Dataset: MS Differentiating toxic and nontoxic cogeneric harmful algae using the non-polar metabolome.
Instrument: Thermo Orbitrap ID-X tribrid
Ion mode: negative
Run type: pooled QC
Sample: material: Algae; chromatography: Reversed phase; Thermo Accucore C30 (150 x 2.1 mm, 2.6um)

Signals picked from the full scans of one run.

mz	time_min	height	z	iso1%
451.380	2.74	5.5e5	-	-
339.290	2.74	5.0e5	-	-
658.482	2.74	4.9e5	1	44
507.443	2.74	4.5e5	1	41
729.433	2.74	4.1e5	1	48
785.452	2.74	3.9e5	1	46
780.522	2.74	3.8e5	-	-
867.559	2.74	3.7e5	1	48
607.494	2.74	3.7e5	1	41
439.416	2.74	3.5e5	-	-
858.574	2.74	3.4e5	1	54
665.536	2.74	3.3e5	1	46
635.525	2.74	3.1e5	-	-
683.391	2.74	2.8e5	-	-
809.449	2.74	2.7e5	1	62
497.458	2.74	2.4e5	1	43
775.477	2.74	2.4e5	-	-
839.520	2.74	2.4e5	1	61
509.458	2.74	2.4e5	-	-
757.466	2.74	2.3e5	1	69
369.337	2.74	2.3e5	-	-
1742.000	2.74	2.3e5	1	123
566.487	2.74	2.2e5	-	-
667.552	2.74	2.1e5	-	-
591.499	2.74	1.9e5	-	-
870.454	2.74	1.9e5	1	66
709.562	2.74	1.8e5	-	-
715.418	2.74	1.7e5	-	-
156.981	2.74	1.6e5	-	-
732.434	2.74	1.6e5	-	-
779.604	2.74	1.6e5	-	-
693.568	2.74	1.5e5	-	-
684.505	2.74	1.5e5	-	-
685.490	2.74	1.4e5	-	-
554.450	2.74	1.4e5	-	-
651.557	2.74	1.4e5	-	-
887.541	2.74	1.4e5	-	-
677.536	2.74	1.4e5	-	-
765.589	2.74	1.2e5	-	-
705.567	2.74	1.2e5	-	-
707.583	2.74	1.2e5	-	-
581.515	2.74	1.1e5	-	-
681.567	2.74	1.1e5	-	-
787.464	2.75	5.5e5	1	49
1131.754	2.75	4.7e5	1	83
855.595	2.75	3.4e5	1	58
623.525	2.75	3.3e5	-	-
738.457	2.75	3.3e5	-	-
637.386	2.75	3.1e5	-	-
873.504	2.75	2.3e5	-	-
587.431	2.75	2.3e5	-	-
713.464	2.75	2.3e5	1	68
917.552	2.75	1.9e5	-	-
759.482	2.75	1.7e5	-	-
698.410	2.75	1.6e5	-	-
989.548	2.75	1.6e5	-	-
580.502	2.75	1.5e5	-	-
695.391	2.75	1.5e5	-	-
540.473	2.75	1.3e5	-	-
740.453	2.75	1.2e5	-	-
763.573	2.75	1.1e5	-	-
507.222	2.76	5.6e5	-	-
1745.018	2.76	5.0e5	1	31
1343.901	2.76	2.3e5	-	-
862.596	2.76	1.8e5	-	-
633.510	2.76	1.4e5	-	-
1645.919	2.76	1.3e5	-	-
765.459	2.77	5.8e5	1	70
897.570	2.77	5.0e5	1	41
1643.052	2.77	2.0e5	1	126
683.428	2.78	2.5e5	1	47
804.925	2.78	1.9e5	-	-
818.083	2.78	1.7e5	-	-
202.993	2.78	1.4e5	-	-
273.187	2.78	1.4e5	-	-
1627.055	2.78	1.2e5	1	65
1567.902	2.78	1.1e5	-	-
1768.016	2.78	6.3e5	1	119
697.407	2.78	4.0e5	-	-
173.435	2.78	3.2e5	-	-
1531.923	2.78	3.1e5	1	99
857.506	2.78	3.1e5	1	37
851.564	2.78	1.7e5	-	-
671.428	2.78	1.6e5	-	-
665.463	2.78	1.5e5	-	-
156.066	2.78	1.2e5	-	-
682.526	2.79	5.6e5	1	35
1501.904	2.79	3.5e5	1	118
835.467	2.79	3.4e5	1	52
480.370	2.79	2.6e5	-	-
866.470	2.79	2.4e5	1	49
896.611	2.79	2.2e5	-	-
783.506	2.79	2.2e5	-	-
457.402	2.79	2.0e5	-	-
710.485	2.79	1.6e5	-	-
1646.920	2.79	1.6e5	-	-
1722.009	2.79	1.3e5	-	-
722.472	2.80	3.2e5	-	-
690.467	2.80	2.2e5	-	-
881.575	2.80	2.1e5	-	-
